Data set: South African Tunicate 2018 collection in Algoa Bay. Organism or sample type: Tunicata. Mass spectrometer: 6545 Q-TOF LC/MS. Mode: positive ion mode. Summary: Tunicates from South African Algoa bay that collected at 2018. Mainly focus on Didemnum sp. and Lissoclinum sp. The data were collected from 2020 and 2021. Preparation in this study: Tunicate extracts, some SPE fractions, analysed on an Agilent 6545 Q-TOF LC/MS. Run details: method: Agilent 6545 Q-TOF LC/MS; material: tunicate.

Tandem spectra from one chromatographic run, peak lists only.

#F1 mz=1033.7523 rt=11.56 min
Tall: 1033.7510 | Short: 1031.4825, 756.1784, 229.1844

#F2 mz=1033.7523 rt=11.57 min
Tall: 1033.7507 | Short: 960.5155, 987.5519, 755.4860, 818.5072, 691.2800, 341.1774

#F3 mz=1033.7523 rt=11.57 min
Tall: 1033.7489 | Medium: 741.5062, 132.0548, 222.1326, 391.2044, 673.4924 | Short: 848.6754, 679.4407, 927.6627, 769.0038, 717.4844

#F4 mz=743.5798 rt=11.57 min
Tall: 743.5794 | Short: 439.3937, 184.0705, 725.5582

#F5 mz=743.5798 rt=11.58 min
Tall: 743.5798 | Short: 184.0718, 377.1381, 142.9366, 630.5038, 250.1776, 85.1036

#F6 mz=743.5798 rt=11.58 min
Tall: 743.5780 | Medium: 86.0965, 126.0901 | Short: 136.0343, 499.3564, 726.5893, 485.3393, 700.5488, 672.5638, 377.2584, 596.4617, 186.0850, 83.0082, 82.0273

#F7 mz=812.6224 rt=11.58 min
Tall: 812.6223 | Short: 184.0721, 755.4664, 608.8778, 502.2399, 650.5772

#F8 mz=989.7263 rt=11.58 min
Tall: 989.7240 | Short: 921.6387, 856.5827, 470.6834

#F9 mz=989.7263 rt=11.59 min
Tall: 989.7253 | Short: 375.1466, 796.5256, 261.9929, 955.2884, 233.1339, 945.5824, 278.1868

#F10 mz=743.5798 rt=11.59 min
Tall: 743.5787 | Short: 630.5060, 177.0866, 461.3603, 464.3802, 133.0994, 166.0755, 603.5145, 433.3111, 369.2994, 631.5123, 713.5777, 716.6072, 421.3274

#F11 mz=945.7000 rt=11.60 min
Tall: 945.7011 | Short: 625.3972, 918.9000, 890.5942, 861.6008, 812.6323

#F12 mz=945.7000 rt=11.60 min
Tall: 945.6984 | Short: 183.1371, 179.1415, 708.5031, 902.5107, 367.2160, 279.1925, 450.2762, 889.6099, 761.4836, 891.6214, 245.9571, 695.4995, 499.3200
